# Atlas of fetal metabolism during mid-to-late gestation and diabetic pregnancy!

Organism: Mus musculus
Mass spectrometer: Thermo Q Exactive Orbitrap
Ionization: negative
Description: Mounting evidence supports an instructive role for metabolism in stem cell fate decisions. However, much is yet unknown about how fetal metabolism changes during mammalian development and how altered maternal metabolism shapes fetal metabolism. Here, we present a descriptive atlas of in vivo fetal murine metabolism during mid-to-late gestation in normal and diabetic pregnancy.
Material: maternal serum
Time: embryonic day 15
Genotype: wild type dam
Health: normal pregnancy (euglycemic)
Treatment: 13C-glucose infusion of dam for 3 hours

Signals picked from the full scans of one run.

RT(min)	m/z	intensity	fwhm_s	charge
6.44	154.016	2.3e4	16	-
6.44	169.086	1.8e4	25	-
6.44	145.122	1.5e4	19	-
6.49	142.916	2.6e5	19	-
6.49	140.918	2.6e5	16	-
6.49	257.077	1.0e5	19	-
6.49	334.982	6.6e4	27	-
6.49	125.034	6.4e4	13	-
6.49	270.945	6.4e4	13	-
6.49	444.958	6.3e4	22	-
6.49	246.960	5.8e4	16	-
6.49	335.208	5.1e4	19	-
6.49	318.000	5.0e4	13	-
6.49	248.059	4.2e4	16	-
6.49	316.002	4.2e4	13	-
6.49	185.027	3.7e4	28	-
6.49	210.971	3.4e4	13	-
6.54	254.881	3.8e5	19	-
6.54	252.883	3.6e5	19	-
6.54	339.000	1.9e5	15	-
6.54	337.003	1.9e5	18	-
6.54	226.975	1.6e5	15	-
6.54	268.928	1.5e5	16	-
6.54	270.926	1.3e5	16	-
6.54	205.036	8.1e4	19	-
6.54	214.954	7.7e4	9	-
6.54	272.943	7.1e4	13	-
6.54	425.104	5.9e4	15	-
6.54	230.968	4.8e4	13	-
6.54	228.970	4.2e4	13	-
6.54	135.023	3.5e4	35	-
6.59	260.997	2.9e5	18	-
6.59	262.995	2.8e5	18	-
6.59	279.003	2.1e5	18	-
6.59	267.991	1.1e5	21	-
6.59	185.020	8.7e4	18	-
6.59	290.006	7.9e4	18	-
6.59	282.118	6.8e4	21	-
6.59	224.001	6.2e4	18	-
6.59	253.018	5.5e4	15	-
6.59	274.050	4.9e4	18	-
6.59	247.943	4.7e4	12	-
6.64	204.993	4.3e5	15	-
6.64	330.917	3.5e5	12	-
6.64	181.070	2.7e5	24	-
6.64	312.907	2.5e5	12	-
6.64	286.911	2.4e5	12	-
6.64	138.874	2.4e5	21	-
6.64	196.073	2.3e5	18	-
6.64	96.979	2.2e5	21	-
6.64	136.876	2.1e5	21	-
6.64	124.013	2.0e5	21	-
6.64	239.114	1.9e5	21	-
6.64	332.914	1.7e5	12	-
6.64	272.053	1.6e5	18	-
6.64	239.003	1.5e5	15	-
6.64	285.044	1.5e5	15	-
6.64	110.974	1.3e5	30	-
6.64	98.954	1.2e5	12	-
6.64	157.086	1.2e5	30	-
6.64	269.013	1.1e5	18	-
6.64	273.100	1.1e5	21	-
6.64	288.908	1.0e5	12	-
6.64	292.003	1.0e5	21	-
6.64	146.081	9.8e4	18	-
6.64	182.972	8.6e4	15	-
6.64	140.871	7.6e4	18	-
6.64	187.037	7.6e4	12	-
6.64	198.070	7.5e4	21	-
6.64	256.058	7.1e4	21	-
6.64	135.011	6.0e4	27	-
6.64	160.023	5.6e4	15	-
6.64	132.866	4.6e4	24	-
6.64	137.032	4.2e4	21	-
6.64	174.039	4.2e4	18	-
6.69	167.078	4.6e5	27	-
6.69	283.029	4.5e5	15	-
6.69	223.067	4.4e5	15	-
6.69	160.060	3.4e5	15	-
6.69	250.092	3.3e5	15	-
6.69	96.958	3.3e5	24	-
6.69	158.032	3.1e5	18	-
6.69	316.079	3.0e5	15	-
6.69	362.026	2.9e5	18	-
6.69	167.026	2.8e5	27	-
6.69	173.007	2.7e5	30	-
6.69	360.029	2.7e5	18	-
6.69	96.943	2.6e5	24	-
6.69	209.933	2.4e5	15	-
6.69	146.044	2.4e5	21	-
6.69	170.832	2.3e5	21	-
6.69	96.994	2.2e5	24	-
6.69	97.003	2.2e5	15	-
6.69	448.130	2.1e5	21	1
6.69	226.995	2.0e5	33	-
6.69	166.989	2.0e5	12	-
6.69	167.048	1.9e5	12	-
6.69	225.064	1.9e5	15	-
6.69	189.087	1.7e5	42	-
6.69	247.093	1.7e5	18	-
6.69	167.029	1.6e5	18	-
6.69	283.113	1.6e5	15	-
6.69	220.936	1.6e5	18	-
6.69	96.971	1.6e5	21	-
6.69	150.885	1.5e5	30	-
6.69	167.035	1.4e5	15	-
6.69	650.136	1.4e5	18	1
6.69	252.940	1.3e5	9	-
6.69	140.008	1.3e5	15	-
6.69	282.032	1.3e5	15	-
6.69	167.008	1.2e5	15	-
6.69	168.834	1.2e5	21	-
6.69	318.076	1.1e5	15	-
6.69	361.005	1.1e5	15	-
6.69	172.829	1.1e5	24	-
6.69	130.956	1.1e5	18	-
6.69	220.057	1.0e5	12	-
6.69	313.055	9.9e4	15	-
6.69	98.940	9.6e4	15	-
6.69	411.081	9.6e4	24	-
6.69	198.953	9.4e4	12	-
6.69	285.060	9.4e4	12	-
6.69	207.050	9.0e4	28	-
6.69	96.956	8.6e4	21	-
6.69	214.048	8.5e4	12	-
6.69	253.102	8.4e4	15	-
6.69	98.992	8.0e4	21	-
6.69	236.076	7.8e4	15	-
6.69	438.146	7.6e4	12	-
6.69	362.954	6.4e4	12	-
6.69	154.879	5.9e4	21	-
6.69	166.012	5.3e4	37	-
6.69	196.832	5.2e4	12	-
6.69	120.011	5.0e4	24	-
6.69	226.011	5.0e4	18	-
6.69	227.102	4.7e4	66	-
6.69	187.090	4.3e4	21	-
6.69	203.055	4.1e4	24	-
6.69	204.029	3.8e4	25	-
6.69	289.995	3.7e4	24	-
6.74	167.042	4.1e5	30	-
6.74	344.074	3.4e5	12	-
6.74	209.029	2.7e5	45	-
6.74	208.993	2.5e5	18	-
6.74	351.056	2.3e5	15	-
6.74	218.939	2.2e5	21	-
6.74	157.055	2.1e5	15	-
6.74	176.008	1.9e5	15	-
6.74	257.053	1.6e5	15	-
6.74	152.882	1.6e5	30	-
6.74	304.015	1.4e5	30	-
6.74	72.942	1.3e5	15	-
6.74	348.086	1.2e5	21	-
6.74	318.009	1.2e5	15	-
6.74	306.011	1.1e5	30	-
6.74	157.049	1.0e5	72	-
6.74	98.991	9.3e4	21	-
6.74	290.087	9.1e4	12	-
6.74	325.064	8.7e4	18	-
6.74	308.929	8.3e4	21	-
6.74	347.083	8.2e4	46	-
6.74	100.969	7.5e4	15	-
6.74	353.053	7.4e4	15	-
6.74	256.112	7.2e4	12	-
6.74	325.025	6.0e4	18	-
6.74	181.027	5.5e4	18	-
6.74	210.841	5.4e4	18	-
6.74	173.081	4.2e4	37	-
6.79	299.023	2.8e5	15	-
6.79	275.053	2.8e5	27	-
6.79	306.099	2.5e5	15	-
6.79	133.050	2.0e5	39	-
6.79	96.965	1.6e5	15	-
6.79	118.035	1.3e5	18	-
6.79	323.078	1.1e5	21	-
6.79	185.011	1.1e5	21	-
6.79	118.016	1.1e5	18	-
6.79	338.061	1.0e5	21	-
6.79	277.050	1.0e5	24	-
6.79	72.008	1.0e5	27	-
6.79	305.044	9.1e4	42	-
6.79	98.939	9.0e4	24	-
6.79	298.027	8.8e4	12	-
6.79	310.926	7.2e4	18	-
6.79	102.018	7.1e4	36	-
6.79	255.012	6.8e4	15	-
6.79	139.983	6.1e4	15	-
6.79	272.953	6.1e4	12	-
6.79	96.982	4.5e4	30	-
6.84	298.113	3.6e5	39	-
6.84	262.986	2.3e5	30	-
6.84	263.989	1.7e5	27	-
6.84	161.007	1.2e5	33	-
6.84	263.998	1.1e5	30	-
6.84	276.974	1.0e5	12	-
6.84	535.131	8.3e4	12	-
6.84	134.893	7.1e4	27	-
6.84	186.087	5.8e4	18	-
6.84	189.075	5.6e4	21	-
6.84	154.927	5.2e4	21	-
